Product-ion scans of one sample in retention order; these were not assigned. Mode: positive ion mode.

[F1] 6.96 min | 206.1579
Ion m/z|Height
48.939|12.5
77.045|11.6
79.057|9.9
97.968|9.9
102.065|9.9
102.081|14.4
103.055|33.0
105.073|100.0
106.075|20.5
114.002|11.1
116.977|11.5
119.075|10.3
121.065|11.5
121.111|13.0
121.957|10.3
130.077|16.1
134.063|9.9
136.082|15.2
138.984|11.5
148.085|10.4
150.083|12.3
161.087|12.1

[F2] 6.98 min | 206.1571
Ion m/z|Height
79.061|12.9
103.055|34.1
103.951|9.6
105.072|100.0
106.076|25.2
108.073|11.7
109.990|9.8
121.103|13.4
122.072|12.2
123.077|10.6
130.074|9.6
131.001|15.8
131.087|9.4
143.075|9.3
145.029|10.1
148.049|10.3
148.117|12.5
149.013|9.6
151.014|11.7
167.978|9.6
178.124|12.0
186.997|10.3

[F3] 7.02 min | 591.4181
Ion m/z|Height
133.088|4.6
157.043|4.6
167.101|5.2
175.041|5.0
195.141|4.7
212.105|5.7
214.157|6.0
215.138|4.7
226.223|4.7
252.185|5.1
272.179|6.0
289.195|4.7
303.179|6.0
305.166|5.0
354.024|4.7
355.106|4.9
365.140|10.1
366.145|7.5
371.155|6.2
425.207|4.7
426.766|5.0
591.416|100.0

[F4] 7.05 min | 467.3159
Ion m/z|Height
151.115|20.9
172.102|25.9
198.972|18.7
213.062|14.9
249.114|19.4
253.156|14.6
254.115|14.4
259.159|16.6
272.147|15.3
278.251|14.6
281.176|14.9
294.176|16.3
303.145|16.6
315.182|16.6
315.210|17.0
344.234|14.6
402.783|16.3
403.849|14.4
411.236|15.6
464.808|23.7
465.230|14.9
467.314|100.0

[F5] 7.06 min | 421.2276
Ion m/z|Height
87.048|6.1
99.015|7.5
110.078|7.4
123.077|6.4
130.099|8.8
150.071|6.5
152.035|7.9
156.081|11.9
174.107|6.2
178.939|7.9
215.121|6.4
217.080|6.4
235.077|6.4
255.032|6.5
261.048|6.5
306.161|7.7
349.205|7.4
353.203|7.9
362.228|11.4
401.253|7.2
419.191|7.1
421.225|100.0

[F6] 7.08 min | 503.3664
Ion m/z|Height
93.076|8.3
95.105|5.1
110.076|6.3
151.149|4.9
153.091|6.1
168.087|5.3
170.117|5.8
172.102|5.5
173.114|4.9
187.122|5.8
194.082|6.3
240.099|7.6
244.126|5.0
312.162|5.0
319.144|5.4
324.213|4.9
333.666|5.2
337.165|5.3
369.178|6.0
467.325|6.2
501.225|5.2
503.364|100.0

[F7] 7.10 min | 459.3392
Ion m/z|Height
91.051|9.8
92.057|10.2
140.069|7.6
157.114|7.3
161.143|7.5
172.100|10.9
177.055|7.4
186.110|17.0
186.148|7.2
233.037|7.8
248.948|7.4
258.198|8.1
291.096|8.9
309.198|7.4
315.204|13.7
331.220|7.3
337.252|8.1
389.259|8.6
398.216|8.3
449.252|7.6
456.352|8.3
459.340|100.0

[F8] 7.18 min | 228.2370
Ion m/z|Height
56.915|9.8
63.973|8.9
86.066|11.0
88.077|15.1
89.092|11.0
98.113|10.6
102.095|14.5
113.966|10.2
124.085|8.4
130.088|10.3
130.129|15.8
136.934|9.1
144.097|9.3
148.975|10.1
150.984|13.3
158.154|14.9
168.988|12.7
176.972|8.4
191.171|8.8
193.125|8.6
198.976|15.4
228.237|100.0

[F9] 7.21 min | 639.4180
Ion m/z|Height
112.056|4.2
121.100|3.8
177.048|3.9
198.084|3.8
214.125|4.0
245.131|5.9
301.144|11.0
309.134|3.8
313.279|4.4
317.211|4.0
343.151|5.8
357.192|4.4
357.391|4.4
361.201|4.0
361.241|5.5
365.146|4.7
365.271|4.0
468.871|4.2
497.169|4.6
562.721|4.2
569.330|6.5
639.419|100.0

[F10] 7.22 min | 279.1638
Ion m/z|Height
93.035|2.1
121.031|11.7
149.027|100.0
150.030|11.8

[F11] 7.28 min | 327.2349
Ion m/z|Height
83.082|8.3
91.068|11.6
92.057|8.3
98.072|11.7
109.063|10.6
124.092|10.0
137.102|9.6
141.092|8.6
164.032|8.0
166.856|8.7
177.011|8.7
191.072|9.4
198.011|8.6
208.132|8.8
219.019|9.1
252.881|9.7
261.079|8.1
269.977|9.7
280.240|8.3
281.250|8.3
325.229|12.8
327.234|100.0

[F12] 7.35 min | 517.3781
Ion m/z|Height
98.066|9.8
113.024|9.9
127.103|10.2
129.006|12.9
133.095|14.6
138.053|10.2
146.115|11.0
158.084|9.8
159.082|9.8
166.068|10.4
169.976|10.5
172.100|24.4
187.000|9.9
188.140|10.1
223.056|9.9
237.236|10.1
240.087|18.7
243.148|10.5
279.229|10.7
301.145|16.1
327.236|13.5
517.380|100.0

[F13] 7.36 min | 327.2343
Ion m/z|Height
81.076|13.4
97.066|10.6
113.097|10.9
121.103|9.9
131.972|10.0
141.052|8.8
160.072|8.8
163.163|10.6
172.095|8.5
183.082|9.4
186.224|29.7
193.108|11.0
207.215|8.5
209.104|9.1
214.273|8.5
224.206|9.1
235.016|9.6
255.006|9.7
270.055|8.5
282.334|10.0
325.220|14.3
327.235|100.0

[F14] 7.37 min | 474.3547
Ion m/z|Height
87.055|50.3
129.103|39.4
130.086|42.4
173.131|46.7
186.125|44.8
187.116|38.2
193.152|49.7
211.073|38.8
213.077|54.5
234.169|38.2
240.952|49.7
304.155|67.2
306.149|38.2
321.192|39.4
332.961|41.2
345.190|66.0
357.297|39.4
362.164|39.4
393.120|49.1
416.280|62.4
472.791|38.2
474.355|100.0

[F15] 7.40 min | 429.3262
Ion m/z|Height
98.062|16.6
109.102|10.9
121.035|10.7
126.944|10.7
139.078|13.4
149.028|10.4
157.138|11.5
158.084|10.0
163.129|11.5
164.121|13.0
173.095|10.2
203.211|10.2
209.148|9.7
240.154|10.4
311.300|32.4
324.335|15.7
346.217|9.9
371.196|20.6
372.220|10.0
379.221|12.4
427.333|10.0
429.325|100.0

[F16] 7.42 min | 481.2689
Ion m/z|Height
133.104|5.2
160.100|6.2
167.071|5.6
172.096|10.3
174.130|5.9
213.117|5.8
232.800|5.8
237.114|5.8
242.136|5.4
251.161|5.6
253.247|5.4
261.025|5.6
268.118|5.4
279.193|5.8
286.178|5.5
341.217|5.4
354.219|5.6
385.198|6.1
421.259|10.8
422.266|8.3
427.342|5.8
481.270|100.0

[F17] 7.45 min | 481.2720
Ion m/z|Height
98.023|8.7
130.090|8.0
152.116|8.2
181.065|8.5
189.000|8.3
212.092|10.7
213.082|10.2
224.984|8.5
225.052|8.8
230.926|8.6
239.105|9.2
244.166|8.2
254.102|10.5
263.129|8.5
269.213|8.2
308.841|10.2
343.227|19.8
346.246|11.9
378.405|12.0
399.097|8.3
479.315|8.6
481.270|100.0

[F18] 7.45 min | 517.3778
Ion m/z|Height
83.053|13.5
158.076|10.4
172.099|33.4
191.980|11.7
197.134|10.7
199.904|10.0
205.134|14.8
219.036|11.0
234.127|12.0
235.116|11.0
254.108|9.7
266.185|11.7
295.199|9.4
313.233|10.7
315.037|10.2
321.246|10.4
469.125|9.9
474.210|11.4
477.853|9.7
479.219|9.4
502.150|9.4
517.380|100.0

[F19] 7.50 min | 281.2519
Ion m/z|Height
45.912|7.2
83.089|7.7
84.091|6.3
93.072|7.7
95.086|8.6
107.091|15.2
111.050|6.4
111.102|8.5
111.119|6.4
121.034|8.0
123.079|7.1
123.121|7.2
145.134|10.3
149.026|100.0
150.030|20.6
181.094|6.5
191.077|6.5
217.131|7.4
235.101|8.0
240.111|6.7
242.251|36.0
247.050|7.4

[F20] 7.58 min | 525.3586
Ion m/z|Height
85.102|3.5
109.065|2.9
117.091|6.3
130.085|2.6
157.971|3.8
172.101|3.7
186.123|2.7
194.078|4.1
202.054|3.2
255.740|2.9
297.247|5.5
300.331|2.7
301.161|2.8
345.230|2.6
363.736|2.8
365.208|3.8
389.252|3.0
390.262|4.1
497.177|2.8
505.338|4.2
523.269|3.7
525.358|100.0

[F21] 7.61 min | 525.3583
Ion m/z|Height
87.046|4.7
115.040|3.9
117.096|6.1
118.107|4.1
131.092|3.9
177.045|4.2
221.778|3.7
254.104|4.5
291.230|6.6
297.241|5.3
301.147|5.2
310.176|3.6
335.221|3.6
388.219|3.8
391.264|3.6
407.411|3.8
426.861|4.9
447.300|3.8
457.121|4.1
505.338|4.7
505.375|4.4
525.359|100.0

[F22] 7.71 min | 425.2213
Ion m/z|Height
102.062|11.7
139.003|13.0
157.021|10.1
164.116|10.8
177.000|9.6
184.900|10.8
198.056|9.5
207.062|20.7
226.076|9.3
250.149|15.7
268.157|9.6
281.137|29.4
309.997|10.2
324.329|11.4
331.222|9.3
365.201|38.2
367.209|9.0
390.172|10.6
391.205|9.3
422.305|9.2
423.281|12.1
425.220|100.0

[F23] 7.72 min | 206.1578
Ion m/z|Height
79.054|12.0
101.061|13.0
103.056|30.1
105.072|100.0
106.075|32.0
110.086|7.9
114.974|7.5
115.057|9.2
118.068|11.6
121.037|9.2
123.055|11.5
133.001|7.4
145.050|7.4
146.103|6.7
147.054|9.1
147.112|9.4
148.090|11.6
148.111|7.0
157.036|6.7
161.079|8.9
178.123|8.6
204.093|8.2

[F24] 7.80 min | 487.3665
Ion m/z|Height
70.069|18.1
88.050|12.3
102.092|12.9
136.088|11.7
145.105|15.2
146.103|15.8
172.103|16.7
184.974|11.7
186.112|14.4
200.869|12.1
221.076|11.5
243.182|12.9
286.137|11.9
311.297|27.1
339.217|11.7
357.255|11.7
359.144|12.9
359.268|13.1
416.318|11.5
428.064|12.5
430.296|18.8
487.364|100.0

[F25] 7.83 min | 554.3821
Ion m/z|Height
80.951|2.2
105.072|3.2
109.106|2.4
115.057|2.2
117.093|2.3
157.126|3.7
216.143|2.6
234.148|2.4
263.084|2.2
302.851|2.6
308.157|6.0
310.705|2.3
313.025|2.3
389.272|3.6
429.432|2.5
440.244|2.9
447.291|3.0
505.338|3.4
547.425|2.4
551.350|2.7
552.504|2.7
554.380|100.0

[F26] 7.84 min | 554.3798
Ion m/z|Height
97.029|2.5
117.094|4.0
123.097|2.3
148.075|2.3
172.101|2.8
175.136|3.3
181.956|2.7
228.882|2.4
260.132|2.9
301.145|2.5
308.150|3.0
327.229|2.5
363.429|2.6
372.254|3.0
389.256|5.5
440.224|3.8
447.303|3.9
503.317|2.4
505.345|2.5
527.253|2.7
544.471|3.1
554.379|100.0

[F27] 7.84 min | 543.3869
Ion m/z|Height
71.087|18.9
82.954|23.0
93.918|21.6
117.092|67.6
172.101|31.2
175.136|24.7
313.206|37.9
331.212|59.0
369.189|18.5
372.255|19.2
389.257|93.8
390.257|26.4
391.263|23.3
429.287|19.2
445.281|18.7
447.300|100.0
448.301|30.7
487.335|21.8
505.343|26.6
506.347|19.9
541.268|18.5
541.342|25.7

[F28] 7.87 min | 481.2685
Ion m/z|Height
58.007|8.9
123.086|9.1
172.102|13.8
182.063|7.6
184.889|8.8
186.128|7.9
201.102|8.3
208.140|11.8
219.189|8.0
221.115|8.1
225.061|8.4
234.114|8.0
253.152|8.9
259.027|7.6
260.822|8.4
283.182|7.9
287.996|8.1
365.109|8.1
395.174|8.3
399.199|8.0
479.581|7.8
481.269|100.0

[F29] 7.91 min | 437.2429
Ion m/z|Height
107.089|11.8
113.038|9.7
155.076|10.5
157.095|11.1
158.019|10.2
161.001|22.1
177.021|11.7
184.891|17.7
188.102|10.3
194.070|9.5
194.206|9.5
203.042|9.2
209.119|9.9
219.216|10.9
229.102|9.4
256.958|13.2
278.250|11.1
284.971|9.4
289.262|9.4
371.167|10.6
376.292|9.7
437.241|100.0

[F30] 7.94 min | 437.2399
Ion m/z|Height
86.097|7.7
125.025|8.3
130.090|6.5
140.071|6.8
143.001|7.7
159.040|6.9
184.888|7.1
189.002|7.2
190.163|12.6
213.043|7.0
232.162|7.4
235.018|7.2
246.972|13.5
249.050|6.8
252.153|7.7
271.327|7.1
287.150|7.2
301.319|7.6
371.188|11.7
379.309|6.8
400.324|8.2
437.241|100.0

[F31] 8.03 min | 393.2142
Ion m/z|Height
101.062|9.5
107.087|8.6
111.086|11.9
137.045|9.7
149.025|19.2
172.099|14.8
177.054|9.1
184.890|10.0
185.012|9.7
228.166|8.7
233.126|16.5
237.101|9.1
250.172|9.7
252.131|10.8
257.264|9.2
276.039|9.1
283.764|9.1
307.123|8.7
309.192|10.2
339.734|11.6
358.251|9.4
393.215|100.0

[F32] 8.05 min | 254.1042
Ion m/z|Height
81.036|25.6
87.046|100.0
88.084|22.6
91.053|31.6
93.075|19.0
95.100|20.5
100.080|20.5
101.059|40.7
102.094|42.5
105.068|20.5
109.033|20.5
109.102|19.9
116.108|19.6
117.074|20.8
121.091|23.8
126.101|22.9
172.099|56.3
174.899|19.6
182.068|19.6
186.112|31.3
213.045|29.8
238.256|18.4

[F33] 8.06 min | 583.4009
Ion m/z|Height
158.081|2.6
159.140|2.7
174.022|3.1
175.136|2.6
206.937|2.9
212.087|2.7
213.119|3.0
262.242|2.7
294.918|2.7
301.146|2.5
305.244|2.5
371.215|3.7
371.252|2.9
372.292|2.6
380.995|2.6
425.407|2.9
447.301|4.9
463.329|2.7
505.339|3.7
515.257|2.7
563.376|4.1
583.399|100.0

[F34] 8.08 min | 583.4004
Ion m/z|Height
99.084|1.7
118.096|2.0
172.104|1.8
184.892|2.5
193.193|2.4
211.100|4.0
233.175|1.7
254.109|1.8
307.151|1.8
327.237|1.7
331.222|2.2
363.304|1.8
371.231|2.6
389.258|2.2
429.293|2.7
446.271|1.9
449.297|2.5
503.320|1.8
505.337|2.7
505.405|1.8
580.691|1.9
583.400|100.0

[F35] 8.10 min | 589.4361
Ion m/z|Height
87.053|5.7
172.099|7.1
181.953|5.5
192.026|5.2
240.085|5.0
249.996|5.0
265.071|5.0
290.951|4.9
311.219|5.3
323.911|6.1
335.224|5.0
351.242|4.9
358.119|4.8
372.238|5.5
373.209|5.2
450.915|4.8
473.292|5.4
511.469|5.3
514.621|4.9
525.303|6.9
586.235|5.2
589.436|100.0

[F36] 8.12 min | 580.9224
Ion m/z|Height
119.100|74.6
173.102|62.3
184.893|70.5
208.116|58.2
211.102|100.0
241.137|53.3
273.173|84.4
295.099|54.9
301.167|57.4
311.160|56.5
311.300|68.8
313.202|60.6
324.874|54.9
331.219|67.2
371.247|67.2
389.252|82.0
390.265|62.3
447.300|73.8
457.226|55.8
505.337|95.1
563.393|89.4
567.311|59.8

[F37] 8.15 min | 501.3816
Ion m/z|Height
86.064|4.0
150.980|4.0
155.098|3.5
157.961|3.3
165.062|4.3
170.959|3.5
184.887|3.5
210.129|3.6
225.159|5.6
242.850|3.5
244.066|3.4
250.150|3.3
251.132|3.4
260.077|3.3
264.976|3.3
310.105|3.5
335.211|3.5
341.377|3.5
386.200|3.3
402.965|3.5
406.039|3.7
501.383|100.0

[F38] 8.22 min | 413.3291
Ion m/z|Height
87.044|5.9
95.092|7.0
106.073|10.7
107.052|5.9
109.054|6.0
119.088|6.3
120.098|8.8
149.061|7.4
151.985|8.1
166.929|6.1
175.119|7.6
221.964|6.1
231.064|6.1
235.192|6.3
257.838|6.2
262.142|5.7
327.081|8.4
327.282|5.5
331.221|6.1
411.170|5.7
411.486|9.2
413.329|100.0

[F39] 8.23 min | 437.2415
Ion m/z|Height
107.052|5.0
107.971|6.6
146.988|6.1
158.093|5.2
184.897|8.0
187.031|5.1
190.168|7.1
209.087|6.2
213.042|5.4
224.053|6.0
229.074|5.3
242.289|6.9
301.136|5.6
308.225|5.0
324.172|5.1
326.212|5.4
361.962|5.6
377.256|6.8
397.239|5.5
418.095|6.7
419.344|5.3
437.240|100.0

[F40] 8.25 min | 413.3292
Ion m/z|Height
118.970|7.9
120.083|17.5
130.089|8.9
131.087|7.3
145.074|7.0
158.086|7.3
159.117|7.4
165.057|7.3
166.085|11.6
211.150|7.9
215.266|6.9
231.974|6.8
234.138|7.2
242.070|7.2
327.082|25.2
327.138|7.9
362.095|7.5
367.259|7.0
389.253|6.9
392.188|6.8
403.124|8.1
413.325|100.0

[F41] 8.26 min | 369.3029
Ion m/z|Height
95.052|24.7
109.095|22.5
110.069|23.4
127.089|23.4
137.138|24.2
159.004|28.6
160.096|23.0
160.127|22.1
161.023|23.0
169.129|22.5
175.146|32.0
180.105|23.4
184.898|23.4
225.230|30.3
225.923|29.9
227.209|25.5
247.093|22.5
300.150|23.0
309.262|25.5
326.804|26.9
327.236|24.2
369.307|100.0

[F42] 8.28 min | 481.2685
Ion m/z|Height
130.089|6.2
158.088|6.4
172.098|6.5
184.895|5.9
184.917|6.6
189.128|6.3
199.114|6.2
212.091|6.9
252.153|6.1
256.101|6.3
256.938|6.9
260.921|5.9
280.062|7.3
284.823|6.4
290.195|6.8
326.014|6.6
335.179|6.8
389.809|7.9
436.411|6.2
443.327|6.2
479.270|10.8
481.267|100.0

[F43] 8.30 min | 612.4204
Ion m/z|Height
80.954|2.6
157.120|2.9
164.069|2.6
184.891|2.7
242.852|2.4
245.082|2.6
247.115|2.5
265.118|2.7
273.971|2.5
312.152|3.9
320.225|2.5
327.245|2.7
331.217|3.0
335.253|2.6
389.260|4.7
420.158|3.6
447.294|6.6
448.299|2.8
485.262|2.9
505.332|3.6
593.901|3.2
612.420|100.0

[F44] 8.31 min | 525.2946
Ion m/z|Height
153.121|7.0
158.085|6.1
172.098|6.3
184.891|10.5
195.078|6.3
220.031|6.4
233.952|6.6
237.152|6.6
249.075|11.5
249.107|6.1
261.097|6.2
262.119|6.3
282.847|6.8
296.969|6.2
317.829|6.0
327.800|6.2
377.224|7.1
399.837|7.2
522.589|7.5
523.283|10.7
523.345|7.0
525.295|100.0

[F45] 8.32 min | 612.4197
Ion m/z|Height
90.974|2.0
99.094|2.1
117.096|2.4
164.072|2.4
249.125|2.5
255.157|2.1
309.216|2.3
313.203|2.2
327.228|2.4
331.076|2.0
332.202|2.8
334.161|2.6
335.136|2.2
346.945|2.4
371.237|2.4
389.261|2.9
447.300|3.4
486.252|2.1
505.333|3.0
563.372|2.7
564.382|2.5
612.420|100.0

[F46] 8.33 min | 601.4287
Ion m/z|Height
99.083|21.5
117.093|18.9
163.124|17.6
175.138|26.5
221.081|17.6
267.127|45.2
319.264|20.1
323.189|27.1
325.243|17.4
329.200|21.5
331.213|38.4
371.254|30.1
372.247|18.0
389.254|57.8
390.262|27.2
445.275|20.5
447.299|100.0
448.305|20.3
503.333|28.1
505.340|71.9
506.352|24.7
563.384|40.2

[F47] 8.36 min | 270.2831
Ion m/z|Height
62.989|7.4
84.092|6.6
95.087|7.8
100.077|7.8
102.066|6.8
102.091|13.5
109.104|12.8
113.969|6.6
115.056|7.0
116.109|17.0
130.130|8.3
133.106|6.6
135.076|6.8
138.146|7.0
169.960|6.6
186.195|6.6
196.007|7.9
211.150|6.8
226.260|6.6
233.080|7.1
238.124|7.0
270.281|100.0

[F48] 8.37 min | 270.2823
Ion m/z|Height
87.049|13.6
95.089|9.8
97.065|12.2
100.078|9.6
101.076|12.4
102.065|9.9
102.094|8.9
109.104|8.4
110.073|9.7
116.108|15.1
125.136|8.1
134.108|8.5
144.141|11.0
147.123|9.6
149.138|8.9
171.146|9.8
185.872|9.9
187.120|8.5
187.186|8.9
201.203|8.2
220.866|8.1
270.283|100.0

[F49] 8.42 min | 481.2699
Ion m/z|Height
87.042|10.2
123.147|5.8
146.103|6.7
172.101|6.3
177.053|6.2
181.010|6.1
181.104|5.9
195.043|6.6
208.138|8.6
233.229|5.9
236.127|9.8
239.033|6.1
261.219|6.0
279.115|6.1
288.181|5.9
343.224|8.2
357.010|7.5
380.971|6.3
417.295|5.9
417.461|7.1
421.990|6.3
481.270|100.0

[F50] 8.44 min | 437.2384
Ion m/z|Height
124.969|4.7
141.105|4.9
167.118|5.0
177.137|6.6
182.186|5.6
184.895|7.2
191.134|5.1
226.072|4.7
230.128|5.0
231.133|7.1
251.052|6.0
254.056|4.9
256.951|5.0
269.081|5.8
305.119|5.4
306.033|5.0
323.127|6.0
338.960|4.8
341.142|5.5
374.904|5.0
435.315|5.0
437.241|100.0

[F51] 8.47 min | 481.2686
Ion m/z|Height
98.059|4.8
119.085|6.0
145.105|4.9
148.985|5.3
163.113|11.8
172.100|6.7
181.121|5.5
182.114|7.1
184.891|7.4
185.141|4.8
197.183|5.5
198.077|4.9
218.120|7.6
234.121|4.8
236.133|7.3
262.113|5.7
267.119|5.5
289.136|5.2
309.220|6.0
345.170|4.9
394.265|4.9
481.266|100.0

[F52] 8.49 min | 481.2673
Ion m/z|Height
80.949|6.9
85.030|8.5
136.116|6.2
150.999|5.6
172.101|5.5
180.112|5.8
181.124|13.4
190.127|10.1
191.128|6.1
206.142|5.8
208.135|8.6
231.021|7.7
236.130|15.2
245.147|6.0
254.101|5.5
254.139|7.6
268.820|6.1
314.161|5.5
422.377|6.9
462.438|6.3
479.316|9.0
481.267|100.0

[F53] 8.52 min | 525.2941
Ion m/z|Height
124.053|4.0
130.092|4.8
179.076|4.0
184.892|5.8
185.894|4.3
193.049|4.2
198.968|4.0
200.004|5.0
213.136|4.5
236.139|5.6
241.096|4.0
251.150|4.6
268.039|4.5
271.224|4.7
284.824|4.5
324.164|4.2
345.247|4.1
346.794|4.7
359.297|4.0
408.919|4.1
523.287|6.4
525.296|100.0

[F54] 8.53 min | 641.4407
Ion m/z|Height
115.078|3.3
117.093|6.7
117.843|3.4
149.063|3.4
182.917|3.6
184.893|6.5
205.105|3.2
249.125|3.5
279.095|3.2
288.204|3.3
294.150|3.4
319.273|3.2
389.254|5.1
418.286|4.1
447.288|5.5
505.305|3.2
505.351|4.1
563.372|5.0
564.380|3.2
621.427|3.5
633.473|3.6
641.442|100.0

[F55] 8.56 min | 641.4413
Ion m/z|Height
87.045|2.4
90.981|3.3
115.075|2.4
117.091|2.2
155.122|1.9
269.945|2.2
272.082|1.7
294.702|2.0
320.755|1.8
331.216|2.3
373.061|1.7
375.018|1.8
389.262|2.1
447.301|2.6
504.326|2.7
505.349|2.7
535.828|2.4
545.785|1.7
563.411|2.9
619.399|1.9
639.716|1.9
641.441|100.0

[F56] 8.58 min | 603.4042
Ion m/z|Height
90.978|13.4
92.071|11.4
193.112|12.1
250.145|16.3
267.111|12.6
279.211|10.9
301.142|19.2
353.209|15.3
361.204|13.8
361.245|11.9
362.744|11.1
387.253|11.7
394.264|12.8
409.275|22.3
431.259|13.6
456.196|12.1
492.275|10.9
521.401|23.8
522.388|15.3
543.378|51.0
544.385|12.4
603.409|100.0

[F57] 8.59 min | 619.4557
Ion m/z|Height
87.047|55.8
99.082|48.8
108.094|53.9
115.073|40.3
154.984|28.3
157.125|51.2
158.130|30.6
175.131|29.8
233.172|48.1
233.194|46.1
239.092|35.3
255.055|30.6
286.149|27.5
377.246|26.7
419.314|31.0
455.999|34.5
477.999|28.3
522.281|26.4
540.003|57.4
558.024|39.5
616.368|27.5
617.472|100.0

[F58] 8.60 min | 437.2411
Ion m/z|Height
101.064|7.0
121.104|6.6
123.050|6.6
148.079|8.2
151.074|6.2
158.969|6.1
163.149|6.2
172.094|5.8
184.891|11.0
202.112|6.1
209.080|5.8
234.938|6.1
242.109|5.9
315.176|7.8
315.712|7.5
331.788|7.2
332.060|7.5
337.168|5.9
377.131|6.8
427.022|6.3
435.210|7.0
437.242|100.0

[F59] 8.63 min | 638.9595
Ion m/z|Height
117.090|42.6
164.915|40.1
172.095|67.3
189.133|42.6
218.926|42.0
221.176|41.4
254.101|71.0
284.834|72.2
304.820|46.3
389.254|69.8
395.129|44.4
429.301|49.4
447.296|90.1
447.425|41.4
458.998|40.1
465.244|50.0
505.338|100.0
506.347|54.9
563.375|54.9
622.428|64.8
635.402|59.3
637.403|89.5

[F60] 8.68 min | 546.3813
Ion m/z|Height
121.099|6.0
123.120|6.3
132.096|7.0
161.062|6.1
188.144|7.0
225.075|8.3
226.080|6.7
322.131|10.9
377.197|7.9
392.277|6.2
403.138|6.9
432.249|10.6
433.834|6.2
434.256|24.9
435.250|14.0
435.318|6.4
475.358|6.5
489.322|11.8
497.255|6.4
500.151|7.6
544.359|13.0
546.381|100.0

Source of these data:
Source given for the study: environmental samples
Instrument: maXis
Preparation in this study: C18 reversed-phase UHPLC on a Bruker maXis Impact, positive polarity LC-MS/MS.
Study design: Bacteria isolated from several cave sites were profiled by untargeted LC-MS/MS metabolomics. Samples were run on multi-well plates together with blank and wash runs.
Run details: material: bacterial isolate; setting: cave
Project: Cave Bacteria Metabolic Profiling
